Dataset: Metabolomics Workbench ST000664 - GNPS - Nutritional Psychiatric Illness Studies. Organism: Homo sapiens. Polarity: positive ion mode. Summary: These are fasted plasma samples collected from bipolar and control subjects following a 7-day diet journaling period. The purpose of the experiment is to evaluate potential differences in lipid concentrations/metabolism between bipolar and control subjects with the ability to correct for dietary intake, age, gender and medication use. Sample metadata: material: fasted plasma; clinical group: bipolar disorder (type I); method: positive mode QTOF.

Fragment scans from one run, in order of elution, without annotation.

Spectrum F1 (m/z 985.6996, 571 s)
59.0623=7%
195.0382=4%
637.4829=1%
900.7578=5%
918.7982=5%
925.5114=5%
967.7438=3%
985.6942=100%

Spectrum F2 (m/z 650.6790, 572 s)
264.2677=6%
268.2979=8%
282.2790=2%
282.3140=12%
296.3332=3%
300.3248=2%
354.3719=2%
368.3885=5%
382.3999=4%
632.6605=42%
650.6760=100%

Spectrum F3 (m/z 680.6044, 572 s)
277.2169=10%
295.2254=31%
369.3501=100%
495.2632=12%
551.3262=15%
607.3873=14%
663.4493=51%
663.5671=44%

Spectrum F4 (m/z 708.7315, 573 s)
59.0625=14%
203.1729=3%
203.1880=2%
255.2133=3%
321.2291=3%
367.3246=6%
367.3424=7%
369.3474=29%
370.3587=33%
371.3471=6%
411.3563=29%
411.3756=7%
593.4988=6%
648.5629=2%
663.5662=11%
673.6217=5%
689.5905=5%
690.6549=21%
691.5914=8%
691.6470=7%
691.7343=5%
708.7366=100%

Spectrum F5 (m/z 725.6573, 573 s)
59.0637=11%
100.1133=1%
195.0349=1%
325.3022=2%
468.4033=2%
480.4193=2%
524.4676=1%
524.4879=3%
538.5025=1%
542.4832=8%
552.4898=1%
566.5128=4%
566.5402=2%
643.5103=2%
665.4500=4%
666.4597=4%
666.5009=4%
687.5530=2%
689.6943=2%
690.5507=1%
725.6581=100%

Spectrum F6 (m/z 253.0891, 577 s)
59.0631=39%
116.9682=72%
134.9777=8%
195.0358=100%
253.0892=11%

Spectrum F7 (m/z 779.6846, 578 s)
59.0645=16%
221.0496=14%
222.0492=9%
323.2242=16%
379.2869=31%
397.2988=7%
435.3049=4%
462.2946=6%
473.3280=8%
474.3225=19%
491.3388=5%
492.3399=7%
508.4534=4%
577.5131=4%
714.5738=4%
719.5075=5%
719.5790=68%
726.6144=18%
737.6008=5%
744.6226=100%
761.6759=4%
761.7344=9%
762.6251=22%
762.6628=7%

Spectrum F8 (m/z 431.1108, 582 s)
116.9683=19%
134.9776=4%
195.0350=75%
237.0820=100%
431.1098=9%

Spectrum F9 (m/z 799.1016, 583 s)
217.0176=65%
411.0460=100%
587.0610=5%
605.0702=30%
799.0942=20%

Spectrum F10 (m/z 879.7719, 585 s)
184.0740=11%
533.4518=4%
534.4521=11%
559.4653=13%
560.4687=12%
560.4911=4%
566.5225=5%
576.5175=6%
578.4883=4%
579.5032=6%
580.4982=11%
580.5255=6%
582.4526=9%
592.5031=10%
592.5377=15%
600.4940=5%
605.5248=7%
606.5175=9%
606.5524=4%
620.4700=5%
622.4829=9%
699.4868=5%
797.6614=18%
819.4399=6%
821.6619=100%
861.7594=13%
862.6910=23%
862.7664=7%

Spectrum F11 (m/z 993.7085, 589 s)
116.9673=3%
195.0349=64%
647.4935=5%
648.5015=9%
847.6583=5%
848.6767=6%
933.6279=4%
993.7193=100%

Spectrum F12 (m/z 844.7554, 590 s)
261.2202=6%
262.2247=6%
544.4418=7%
545.4539=31%
546.4585=69%
547.4639=95%
548.4744=77%
549.4775=77%
571.4638=11%
572.4715=22%
573.4777=30%
574.4868=11%
575.4938=14%
597.4847=15%
598.4897=53%
599.4941=77%
600.5026=18%
601.5085=25%
602.5182=4%
603.5261=7%
786.5959=5%
809.6876=16%
827.7007=100%
842.0256=6%

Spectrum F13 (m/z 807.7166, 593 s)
59.0628=12%
184.0734=1%
508.4347=1%
509.4446=1%
510.4540=1%
547.4673=1%
548.4770=1%
549.4661=1%
576.5255=1%
577.4993=1%
578.5096=1%
805.1449=1%
807.7144=100%

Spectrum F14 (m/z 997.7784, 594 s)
429.3715=100%
445.3698=7%
997.7763=22%

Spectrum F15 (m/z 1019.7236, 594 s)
195.0350=96%
824.6813=6%
825.6503=4%
825.6946=7%
873.6977=10%
899.6980=13%
899.7417=6%
1002.6794=5%
1019.7254=100%

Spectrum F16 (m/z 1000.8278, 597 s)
100.1121=6%
285.1685=5%
625.4629=81%
915.6942=5%
1000.8165=100%

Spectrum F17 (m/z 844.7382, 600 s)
211.2059=4%
245.2268=5%
261.2216=10%
263.2369=14%
285.2425=6%
337.2734=7%
545.4525=45%
547.4666=100%
549.0029=9%
549.4841=43%
571.4686=37%
573.4818=70%
575.4997=18%
599.4971=88%
601.5124=27%
809.6968=18%
827.7039=77%
842.0297=9%
844.7288=58%

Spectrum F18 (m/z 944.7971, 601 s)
203.1787=6%
269.2273=6%
287.2366=6%
311.2361=4%
337.2727=14%
339.2878=7%
597.4835=11%
599.5016=79%
623.5006=100%
625.5154=34%
645.4819=14%
647.4999=36%
649.5137=13%
671.5018=6%
927.7382=43%
941.7319=6%

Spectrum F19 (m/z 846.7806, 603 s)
261.2216=5%
262.2245=5%
263.2352=5%
545.4545=8%
546.4588=23%
547.4672=51%
548.4737=89%
549.4775=100%
550.4888=45%
551.4927=45%
571.4702=9%
572.4733=32%
573.4794=47%
574.4903=41%
575.4933=51%
576.5051=14%
577.5076=16%
599.5035=15%
600.5057=58%
601.5079=78%
602.5203=9%
603.5242=13%
811.7009=15%
829.7145=80%
844.0321=7%

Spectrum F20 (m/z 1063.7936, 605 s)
116.9702=6%
184.0770=8%
195.0385=26%
211.0343=11%
237.0842=100%
875.7045=32%
876.7042=5%
877.7182=5%
901.6843=4%
901.7124=15%
901.7360=12%
901.7654=13%
902.6891=5%
902.7229=5%
1003.6955=8%
1003.7250=9%
1022.7110=10%
1045.9247=20%
1046.6934=5%
1063.7904=20%

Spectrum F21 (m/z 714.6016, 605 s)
367.3382=23%
369.3510=100%
385.3442=15%
714.5982=42%

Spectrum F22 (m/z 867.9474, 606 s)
88.0781=14%
261.2335=8%
313.2735=13%
523.4765=92%
552.4759=18%
552.5017=12%
563.7717=21%
563.7953=74%
563.8170=33%
564.7762=9%
564.8002=81%
564.8220=9%
565.8088=18%
566.5005=18%
568.5383=36%
576.5226=30%
577.5295=24%
578.4983=18%
578.5255=54%
579.5401=71%
580.5276=79%
594.5073=31%
594.5366=49%
601.5185=25%
607.5198=19%
608.5325=19%
611.8882=87%
612.8820=100%
807.6837=29%
809.5768=14%
845.7225=29%
850.7111=11%
850.7371=15%
850.7618=15%
863.7035=22%
863.7284=37%

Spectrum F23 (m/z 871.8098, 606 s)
243.2109=5%
261.2219=16%
262.2253=8%
263.2374=8%
264.2402=4%
313.2741=7%
317.2478=5%
337.2735=8%
338.2776=5%
571.4700=20%
572.4736=35%
573.4832=68%
574.4857=87%
575.4985=63%
576.5013=78%
578.5164=5%
597.4838=59%
598.4867=81%
599.5006=40%
600.5015=61%
601.5181=9%
602.5197=19%
836.7166=26%
854.7239=100%
868.9594=10%

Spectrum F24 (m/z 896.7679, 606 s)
245.2266=5%
261.2216=12%
263.2370=11%
317.2474=5%
337.2735=10%
339.2886=6%
525.4638=4%
573.4839=5%
597.4819=63%
599.4963=88%
600.8959=4%
601.1038=9%
601.5116=60%
603.5278=5%
617.5111=4%
625.5156=6%
861.7280=21%
879.7343=100%
893.8891=8%
896.7597=68%

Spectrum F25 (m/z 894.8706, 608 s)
197.0810=6%
311.2393=8%
313.2730=4%
547.4703=4%
549.4850=100%
573.4820=15%
575.4992=15%
593.5085=5%
595.4681=13%
597.4804=17%
599.4976=15%
621.4821=27%
623.4980=20%
649.5161=10%
877.7154=39%

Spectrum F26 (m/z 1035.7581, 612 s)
116.9678=5%
195.0361=95%
841.6919=4%
851.6884=4%
851.7232=4%
853.7015=5%
877.7338=13%
953.7267=7%
953.7569=5%
977.7486=5%
1035.7488=100%

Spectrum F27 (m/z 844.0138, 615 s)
185.0841=5%
252.2692=13%
289.2437=7%
338.2650=11%
544.5023=9%
544.5412=49%
545.4537=14%
546.4504=23%
546.5336=32%
546.5598=16%
547.4731=100%
599.5028=46%
826.6918=23%
826.7852=11%
827.7032=37%
840.9409=6%

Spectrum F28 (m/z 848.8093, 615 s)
547.4687=15%
548.4727=40%
549.4810=63%
550.4888=79%
551.4921=82%
552.5041=18%
553.5081=18%
573.4857=23%
574.4886=80%
575.4928=100%
576.5036=56%
577.5073=65%
578.5195=7%
579.5214=8%
601.5150=8%
602.5204=32%
603.5240=45%
813.7188=8%
831.7303=34%
846.0246=5%

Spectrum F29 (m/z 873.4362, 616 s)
261.2209=5%
263.2366=10%
264.2403=4%
313.2727=5%
337.2730=4%
573.4835=42%
574.4868=35%
575.4967=100%
576.4999=68%
577.5140=21%
578.5170=19%
599.4967=86%
600.5009=61%
601.5146=34%
602.5165=31%
838.7307=10%
855.7381=25%
856.7382=58%
870.9670=5%

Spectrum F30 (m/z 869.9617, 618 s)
250.2561=33%
265.2700=24%
266.2784=13%
552.4992=5%
570.5580=14%
571.4838=33%
572.4818=7%
572.5727=100%
573.4972=50%
575.5031=62%
576.5099=5%
587.6047=24%
588.5999=14%
595.4634=15%
596.4799=5%
596.5953=10%
597.4859=63%
598.5845=42%
599.4685=15%
599.5080=70%
601.5245=34%
811.5988=28%
852.6718=12%
852.7028=17%
852.7419=23%
852.7913=23%
855.7178=17%
855.7382=52%
855.7717=17%
867.9507=23%
869.9642=53%
